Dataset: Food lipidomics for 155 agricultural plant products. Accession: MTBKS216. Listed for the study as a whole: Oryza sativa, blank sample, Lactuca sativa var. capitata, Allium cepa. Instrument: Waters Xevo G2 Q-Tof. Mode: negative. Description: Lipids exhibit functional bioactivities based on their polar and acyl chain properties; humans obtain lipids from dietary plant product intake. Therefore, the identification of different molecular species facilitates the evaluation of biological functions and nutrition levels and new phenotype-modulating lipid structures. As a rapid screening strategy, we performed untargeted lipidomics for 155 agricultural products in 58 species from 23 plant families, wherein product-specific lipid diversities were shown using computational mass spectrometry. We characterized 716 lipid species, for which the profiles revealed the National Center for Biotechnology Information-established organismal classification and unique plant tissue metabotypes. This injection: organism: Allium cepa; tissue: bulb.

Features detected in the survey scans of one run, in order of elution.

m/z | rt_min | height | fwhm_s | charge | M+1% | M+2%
322.7126 | 11.13 | 4.4e2 | 2 | - | - | -
696.4631 | 11.13 | 3.7e2 | 2 | - | - | -
112.9976 | 11.13 | 2.7e2 | 1 | - | - | -
137.0094 | 11.14 | 2.4e2 | 1 | - | - | -
286.7603 | 11.14 | 2.0e2 | 1 | - | - | -
754.4296 | 11.14 | 2.9e2 | 2 | - | - | -
430.6244 | 11.15 | 3.5e2 | 3 | - | - | -
695.4638 | 11.15 | 4.6e2 | 3 | - | - | -
106.0376 | 11.16 | 2.8e2 | 2 | - | - | -
182.8356 | 11.16 | 2.0e2 | 2 | - | - | -
691.4352 | 11.17 | 6.3e2 | 1 | - | - | -
693.4485 | 11.17 | 6.4e2 | 3 | 1 | 44 | -
201.9589 | 11.17 | 2.1e2 | 2 | - | - | -
144.8818 | 11.17 | 4.4e2 | 3 | - | - | -
137.0124 | 11.17 | 2.9e2 | 2 | - | - | -
134.0349 | 11.17 | 2.8e2 | 4 | - | - | -
146.9614 | 11.17 | 1.8e2 | 3 | - | - | -
125.0362 | 11.18 | 3.4e2 | 2 | - | - | -
255.8207 | 11.18 | 1.8e2 | 2 | - | - | -
158.9732 | 11.19 | 5.4e2 | 1 | - | - | -
672.4627 | 11.19 | 2.4e2 | 3 | - | - | -
197.8067 | 11.19 | 4.0e2 | 4 | - | - | -
139.0065 | 11.19 | 3.5e2 | 2 | - | - | -
219.8473 | 11.20 | 4.3e2 | 4 | - | - | -
322.7139 | 11.20 | 3.7e2 | 4 | - | - | -
124.0510 | 11.20 | 2.6e2 | 2 | - | - | -
146.9655 | 11.20 | 2.6e2 | 2 | - | - | -
157.9323 | 11.20 | 2.2e2 | 4 | - | - | -
261.8917 | 11.20 | 1.9e2 | 2 | - | - | -
790.3969 | 11.20 | 1.8e2 | 3 | - | - | -
112.9990 | 11.20 | 1.8e2 | 1 | - | - | -
142.8823 | 11.20 | 2.6e2 | 3 | - | - | -
485.2799 | 11.21 | 3.0e2 | 2 | - | - | -
670.4594 | 11.22 | 6.6e2 | 5 | - | - | -
751.3993 | 11.22 | 1.8e2 | 2 | - | - | -
324.7127 | 11.22 | 2.5e2 | 3 | - | - | -
139.0027 | 11.23 | 2.5e2 | 3 | - | - | -
127.0512 | 11.23 | 2.2e2 | 2 | - | - | -
221.8425 | 11.23 | 4.1e2 | 2 | - | - | -
320.7170 | 11.24 | 4.7e2 | 2 | - | - | -
672.4782 | 11.24 | 2.9e2 | 2 | - | - | -
142.8769 | 11.24 | 2.3e2 | 5 | - | - | -
322.7180 | 11.24 | 3.1e2 | 2 | - | - | -
694.4450 | 11.24 | 2.4e2 | 3 | - | - | -
142.8806 | 11.25 | 6.2e2 | 1 | - | - | -
137.0259 | 11.25 | 3.4e2 | 2 | - | - | -
124.0484 | 11.25 | 2.4e2 | 7 | - | - | -
691.4344 | 11.25 | 5.4e2 | 4 | - | - | -
695.4661 | 11.26 | 3.6e2 | 2 | - | - | -
754.4191 | 11.26 | 3.5e2 | 2 | - | - | -
673.4828 | 11.26 | 2.9e2 | 5 | - | - | -
182.8376 | 11.26 | 2.6e2 | 2 | - | - | -
134.0363 | 11.26 | 2.0e2 | 2 | - | - | -
148.0502 | 11.27 | 3.1e2 | 1 | - | - | -
696.4608 | 11.27 | 2.4e2 | 2 | - | - | -
219.8451 | 11.27 | 2.2e2 | 4 | - | - | -
286.7587 | 11.27 | 2.1e2 | 1 | - | - | -
142.8828 | 11.28 | 4.7e2 | 3 | - | - | -
144.8770 | 11.28 | 5.0e2 | 2 | - | - | -
221.8428 | 11.29 | 2.4e2 | 2 | - | - | -
694.4543 | 11.29 | 2.0e2 | 2 | - | - | -
127.0467 | 11.29 | 4.6e2 | 2 | - | - | -
199.8082 | 11.29 | 2.3e2 | 2 | - | - | -
137.0085 | 11.30 | 2.0e2 | 1 | - | - | -
695.4745 | 11.31 | 4.5e2 | 2 | 1 | 53 | 92
692.4449 | 11.31 | 2.4e2 | 3 | - | - | -
288.7562 | 11.31 | 2.2e2 | 3 | - | - | -
692.4260 | 11.33 | 4.3e2 | 2 | - | - | -
130.0455 | 11.33 | 2.5e2 | 2 | - | - | -
430.6255 | 11.33 | 4.4e2 | 1 | - | - | -
142.8789 | 11.33 | 3.0e2 | 1 | - | - | -
695.4633 | 11.33 | 3.7e2 | 1 | - | - | -
255.8194 | 11.33 | 2.8e2 | 2 | - | - | -
789.3903 | 11.34 | 2.8e2 | 2 | - | - | -
324.7054 | 11.34 | 4.9e2 | 2 | - | - | -
286.7593 | 11.34 | 1.8e2 | 2 | - | - | -
195.8148 | 11.35 | 2.6e2 | 2 | - | - | -
127.0531 | 11.35 | 1.8e2 | 2 | - | - | -
693.4460 | 11.35 | 5.4e2 | 3 | - | - | -
691.4327 | 11.36 | 4.6e2 | 5 | - | - | -
322.7146 | 11.36 | 4.5e2 | 6 | - | - | -
106.0414 | 11.36 | 2.2e2 | 2 | - | - | -
697.4938 | 11.37 | 5.7e2 | 2 | - | - | -
694.4595 | 11.37 | 5.5e2 | 2 | - | - | -
693.4537 | 11.37 | 5.1e2 | 4 | 1 | 44 | -
318.7194 | 11.37 | 2.1e2 | 3 | - | - | -
753.4166 | 11.37 | 1.9e2 | 2 | - | - | -
146.9638 | 11.38 | 3.1e2 | 1 | - | - | -
134.0353 | 11.38 | 1.8e2 | 1 | - | - | -
106.0380 | 11.38 | 3.3e2 | 2 | - | - | -
107.0236 | 11.38 | 1.8e2 | 1 | - | - | -
324.7158 | 11.39 | 2.7e2 | 2 | - | - | -
123.0531 | 11.39 | 3.0e2 | 1 | - | - | -
696.4739 | 11.39 | 2.3e2 | 1 | - | - | -
691.4425 | 11.40 | 4.6e2 | 3 | 1 | 31 | -
322.7109 | 11.40 | 4.2e2 | 1 | - | - | -
142.8817 | 11.40 | 2.8e2 | 4 | - | - | -
795.4315 | 11.40 | 3.1e2 | 2 | - | - | -
136.0479 | 11.40 | 2.3e2 | 1 | - | - | -
197.8085 | 11.41 | 4.3e2 | 6 | - | - | -
